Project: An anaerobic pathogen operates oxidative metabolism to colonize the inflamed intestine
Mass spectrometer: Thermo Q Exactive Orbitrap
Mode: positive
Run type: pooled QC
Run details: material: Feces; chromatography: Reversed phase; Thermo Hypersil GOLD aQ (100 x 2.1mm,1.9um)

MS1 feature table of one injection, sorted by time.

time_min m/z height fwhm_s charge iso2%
1.18 162.0761 4.5e6 5 - -
1.18 219.1340 4.4e6 4 - -
1.18 145.1336 4.0e6 4 - -
1.18 156.0655 3.7e6 5 - -
1.18 301.1505 3.2e6 4 - -
1.19 245.1496 1.3e7 4 1 -
1.19 204.1231 5.4e6 5 - -
1.19 247.1289 4.1e6 4 1 -
1.19 190.1074 3.9e6 10 - -
1.21 188.0918 2.7e6 9 - -
1.23 137.0459 2.0e7 6 1 -
1.25 259.1289 3.5e6 5 - -
1.25 274.0921 2.8e6 6 1 -
1.27 139.0503 1.3e7 5 - -
1.27 229.1548 1.2e7 7 1 -
1.29 160.0605 5.2e6 5 - -
1.31 303.1187 4.6e6 5 1 -
1.33 84.0812 2.3e7 19 - -
1.37 255.1339 9.1e6 4 - -
1.37 304.1503 8.6e6 6 1 -
1.39 383.2288 1.1e7 3 - -
1.39 192.1182 9.7e6 3 - -
1.39 156.0656 9.0e6 3 - -
1.39 321.1294 3.6e6 5 - -
1.41 150.0585 1.3e8 2 1 4
1.41 124.0394 9.9e7 4 1 -
1.41 137.0459 8.3e7 4 1 -
1.41 230.1864 4.9e7 2 1 -
1.41 133.0319 2.3e7 2 - -
1.41 123.0553 1.4e7 4 - -
1.41 145.1337 1.2e7 4 - -
1.41 204.1233 9.4e6 4 1 4
1.41 189.1235 8.8e6 2 - -
1.41 301.1506 8.6e6 4 - -
1.41 153.0408 7.3e6 2 - -
1.41 247.1294 7.2e6 4 - -
1.41 146.1177 7.0e6 2 - -
1.41 194.6315 6.8e6 2 - -
1.41 187.1078 6.5e6 3 - -
1.41 288.2030 6.3e6 4 - -
1.41 159.1129 5.8e6 2 2 -
1.41 144.6053 5.7e6 4 - -
1.41 104.0529 5.6e6 2 - -
1.41 231.0976 5.6e6 3 - -
1.41 174.1183 5.6e6 2 - -
1.41 160.0606 5.5e6 3 - -
1.41 195.1236 5.5e6 2 - -
1.41 188.0919 4.5e6 4 - -
1.41 190.1075 4.1e6 4 - -
1.41 173.1399 4.1e6 2 - -
1.41 175.1191 3.8e6 4 - -
1.41 175.1078 3.6e6 2 - -
1.41 347.2289 3.6e6 2 - -
1.41 188.1157 3.5e6 6 2 -
1.41 187.6237 3.4e6 4 - -
1.41 288.6587 3.3e6 2 - -
1.41 317.2183 3.3e6 8 - -
1.41 155.0816 3.3e6 4 - -
1.41 143.1180 3.1e6 2 - -
1.41 168.1132 2.9e6 2 - -
1.41 180.0999 2.8e6 4 - -
1.42 229.1548 1.0e8 3 1 -
1.42 245.1497 2.9e7 6 1 -
1.42 303.1187 2.7e7 3 1 -
1.42 246.1272 2.1e7 3 2 -
1.42 491.2469 9.4e6 3 1 -
1.42 166.1208 8.9e6 3 2 -
1.42 289.1394 8.8e6 3 - -
1.42 113.0345 7.8e6 4 - -
1.42 160.1333 7.3e6 3 - -
1.42 204.1344 5.4e6 4 - -
1.42 259.1289 5.1e6 3 1 -
1.42 312.1109 4.8e6 3 1 -
1.42 245.0769 4.8e6 3 - -
1.42 140.0343 4.7e6 2 - -
1.42 181.1260 4.6e6 3 2 -
1.42 331.2339 4.2e6 3 1 -
1.42 215.1391 3.2e6 3 - -
1.42 458.1880 3.1e6 4 - -
1.42 345.1403 3.0e6 3 - -
1.42 362.0859 2.8e6 3 - -
1.42 235.1190 2.8e6 2 - -
1.43 184.0606 3.3e6 4 - -
1.44 271.1401 4.2e7 4 1 1
1.44 268.1041 3.4e7 4 1 -
1.44 241.1547 1.0e7 20 1 -
1.44 130.0500 9.7e6 3 1 -
1.44 323.1826 6.8e6 4 - -
1.44 268.0931 6.0e6 4 - -
1.47 213.1234 7.4e6 5 1 -
1.47 219.1341 3.2e6 3 1 -
1.47 180.1239 2.9e6 3 2 -
1.49 190.0711 1.6e7 4 1 -
1.49 371.1449 8.1e6 3 - -
1.49 294.1813 4.0e6 4 - -
1.49 147.5944 2.9e6 3 - -
1.50 182.0813 1.4e8 4 1 -
1.50 84.0812 2.9e7 7 - -
1.50 165.0548 1.5e7 4 1 -
1.50 136.0758 1.2e7 4 1 -
1.50 123.0440 4.1e6 4 - -
1.50 152.0566 3.2e6 4 - -
1.50 269.1608 2.8e6 4 - -
1.52 267.1339 3.1e7 4 1 -
1.52 284.0990 3.0e7 4 1 1
1.52 252.1092 2.6e7 4 1 -
1.54 200.1031 2.9e6 6 1 -
1.56 137.0459 6.2e7 5 1 -
1.56 269.0881 5.0e7 5 1 1
1.56 141.0340 6.9e6 5 - -
1.56 273.0762 5.7e6 3 - -
1.56 288.1190 3.7e6 5 1 -
1.56 174.1239 3.4e6 3 - -
1.56 219.1341 3.2e6 5 - -
1.56 541.1572 3.1e6 3 - -
1.58 256.0928 5.8e6 5 - -
1.58 233.1497 5.1e6 5 - -
1.58 180.1364 4.1e6 5 2 -
1.59 172.1082 5.7e6 5 - -
1.59 304.1503 3.3e6 7 - -
1.62 205.1185 9.0e6 5 - -
1.62 260.1606 3.8e6 5 - -
1.62 465.2093 3.0e6 6 1 -
1.64 121.0648 2.7e7 3 - -
1.64 138.0915 1.2e7 3 - -
1.64 152.0568 8.1e6 5 - -
1.64 226.1551 7.7e6 5 - -
1.64 268.1041 7.6e6 5 - -
1.64 269.1608 2.8e6 5 - -
1.66 101.0235 1.0e7 5 - -
1.66 271.1400 7.7e6 6 - -
1.66 178.0898 4.3e6 4 - -
1.66 247.1289 4.1e6 5 - -
1.68 189.1235 1.8e7 5 1 -
1.68 153.0660 6.2e6 6 - -
1.68 246.1449 3.5e6 5 1 -
1.68 232.1293 2.8e6 5 - -
1.70 137.0459 9.1e6 4 - -
1.70 233.1497 7.6e6 5 - -
1.72 132.1019 1.9e8 5 1 -
1.74 219.1341 1.3e7 6 1 -
1.76 175.1079 7.3e6 6 - -
1.76 180.1364 3.8e6 8 2 -
1.76 184.0606 3.4e6 6 - -
1.76 462.1831 3.1e6 6 1 -
1.79 84.0813 2.5e7 7 - -
1.79 247.1290 4.0e6 6 1 -
1.79 261.1446 3.6e6 6 1 -
1.79 160.0970 3.2e6 4 - -
1.79 292.2020 2.9e6 4 - -
1.84 140.0819 3.7e6 4 - -
1.84 187.1555 3.3e6 5 - -
1.86 84.0812 2.6e7 8 - -
1.86 260.1969 3.5e6 5 - -
1.88 132.1019 3.4e8 5 1 -
1.88 86.0969 5.2e7 5 1 -
1.88 347.1560 3.0e6 8 1 -
1.90 233.1133 6.1e6 6 1 -
1.90 212.1030 3.5e6 6 1 -
1.90 494.2105 2.8e6 6 - -
1.93 203.1392 5.7e6 6 1 -
1.93 298.1146 3.7e6 6 - -
1.95 224.0779 2.3e7 4 1 -
1.95 215.1392 4.8e6 6 1 -
1.98 434.1890 1.0e8 6 1 8
1.98 84.0812 2.7e7 13 - -
1.98 261.1445 4.6e6 6 1 -
1.98 151.0966 4.0e6 4 - -
2.00 254.1612 8.5e6 6 1 -
2.00 196.0640 3.3e6 6 - -
2.05 189.1235 3.1e6 6 - -
2.07 265.0854 4.8e6 6 1 -
2.15 84.0812 2.5e7 8 - -
2.17 348.1402 5.3e6 6 1 -
2.20 203.1392 5.6e6 6 1 -
2.22 285.1558 7.1e6 6 1 -
2.27 290.1347 4.6e6 6 1 3
2.38 297.1082 1.0e7 6 1 -
2.38 342.1660 2.9e6 6 1 -
2.40 361.1717 2.8e6 6 1 -
2.48 162.0551 8.4e6 6 1 -
2.48 224.0555 6.7e6 6 1 -
2.50 217.1548 1.4e7 6 1 -
2.55 253.1547 5.3e6 6 1 -
2.65 247.1290 2.9e6 8 1 -
2.78 174.1365 7.5e7 6 1 -
2.78 128.1310 1.2e7 6 1 -
2.78 173.1304 5.5e6 6 - -
2.83 84.0812 2.7e7 19 - -
2.85 166.0863 2.2e8 5 1 -
2.85 120.0807 5.4e7 5 1 -
2.85 103.0543 4.7e6 4 1 -
2.85 334.1606 3.0e6 7 1 -
3.05 425.2394 2.9e6 8 1 -
3.12 219.1341 6.0e6 6 1 -
3.27 84.0812 2.6e7 24 - -
3.27 228.0503 1.3e7 6 1 1
3.27 227.1027 3.4e6 7 1 -
3.30 398.1414 5.2e6 6 1 -
3.32 203.1391 1.2e7 6 1 -
